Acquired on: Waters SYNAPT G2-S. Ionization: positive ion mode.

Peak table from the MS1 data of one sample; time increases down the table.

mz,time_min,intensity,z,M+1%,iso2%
234.955,0.14,4.1e2,-,-,-
234.942,0.21,3.6e2,-,-,-
278.903,0.23,6.5e2,-,-,-
328.889,0.24,3.6e2,-,-,-
256.928,0.28,4.6e2,-,-,-
268.911,0.31,5.6e2,-,-,-
294.909,0.32,3.8e2,-,-,-
248.968,0.37,3.8e2,-,-,-
318.931,0.43,9.0e2,-,-,-
174.967,0.44,7.5e3,-,-,-
131.013,0.46,3.4e3,-,-,-
125.987,0.46,1.6e3,-,-,-
418.878,0.46,6.4e2,-,-,-
347.122,0.49,5.0e3,-,-,-
189.160,0.49,4.2e3,-,-,-
379.121,0.53,1.9e3,-,-,-
250.093,0.53,1.7e3,-,-,-
175.119,0.53,1.6e3,-,-,-
100.076,0.53,7.6e2,-,-,-
160.097,0.55,4.4e3,-,-,-
157.061,0.55,2.1e3,-,-,-
251.114,0.55,7.8e2,-,-,-
171.077,0.57,6.6e3,1,11,-
110.072,0.57,5.6e3,-,-,-
132.066,0.57,4.7e3,-,-,-
248.113,0.57,4.6e3,-,-,-
152.082,0.57,3.9e3,-,-,-
125.071,0.57,3.0e3,-,-,-
453.125,0.57,2.5e3,-,-,-
102.055,0.57,2.5e3,-,-,-
277.090,0.57,2.2e3,-,-,-
349.133,0.57,2.1e3,-,-,-
335.095,0.57,8.5e2,-,-,-
245.114,0.59,4.5e3,-,-,-
187.108,0.59,3.6e3,-,-,-
129.103,0.59,3.4e3,-,-,-
156.077,0.59,3.0e3,-,-,-
260.113,0.59,3.0e3,-,-,-
409.074,0.59,2.8e3,-,-,-
351.176,0.59,2.4e3,-,-,-
265.085,0.59,2.4e3,-,-,-
247.130,0.59,2.2e3,-,-,-
228.099,0.59,1.9e3,-,-,-
184.061,0.59,1.7e3,-,-,-
176.129,0.59,1.7e3,-,-,-
278.124,0.59,1.6e3,-,-,-
291.128,0.59,1.5e3,-,-,-
175.108,0.59,1.5e3,-,-,-
170.081,0.59,1.4e3,-,-,-
186.076,0.59,1.4e3,-,-,-
112.076,0.59,1.2e3,-,-,-
147.112,0.59,1.1e3,-,-,-
868.241,0.59,1.0e3,-,-,-
243.097,0.59,9.9e2,-,-,-
351.070,0.59,9.8e2,-,-,-
233.114,0.59,9.6e2,-,-,-
241.119,0.59,9.5e2,-,-,-
232.118,0.59,9.0e2,-,-,-
276.120,0.59,8.6e2,-,-,-
206.103,0.59,8.1e2,-,-,-
267.134,0.59,7.4e2,-,-,-
174.076,0.59,5.5e2,-,-,-
260.054,0.59,4.6e2,-,-,-
128.107,0.61,7.3e3,-,-,-
166.098,0.61,6.5e3,-,-,-
231.171,0.61,4.5e3,-,-,-
194.093,0.61,3.5e3,-,-,-
353.112,0.61,3.4e3,-,-,-
183.113,0.61,2.8e3,-,-,-
239.139,0.61,2.5e3,-,-,-
291.155,0.61,2.0e3,-,-,-
200.092,0.61,1.8e3,-,-,-
216.098,0.61,1.5e3,-,-,-
851.265,0.61,1.4e3,-,-,-
124.039,0.61,1.4e3,-,-,-
254.070,0.61,1.3e3,-,-,-
269.113,0.61,1.2e3,-,-,-
219.098,0.61,1.2e3,-,-,-
243.044,0.61,1.1e3,-,-,-
242.102,0.61,1.0e3,-,-,-
272.171,0.61,9.8e2,-,-,-
185.042,0.61,9.8e2,-,-,-
109.077,0.61,9.4e2,-,-,-
255.134,0.61,8.9e2,-,-,-
192.032,0.61,7.2e2,-,-,-
146.045,0.61,6.6e2,-,-,-
131.004,0.61,4.8e2,-,-,-
1029.291,0.63,6.5e3,-,-,-
217.155,0.63,5.7e3,-,-,-
101.060,0.63,5.1e3,-,-,-
172.061,0.63,4.9e3,-,-,-
195.095,0.63,4.2e3,-,-,-
261.145,0.63,3.9e3,-,-,-
252.973,0.63,2.4e3,-,-,-
343.064,0.63,2.4e3,-,-,-
268.946,0.63,1.9e3,-,-,-
156.102,0.63,1.8e3,-,-,-
172.108,0.63,1.1e3,-,-,-
228.047,0.63,1.1e3,-,-,-
218.103,0.63,8.1e2,-,-,-
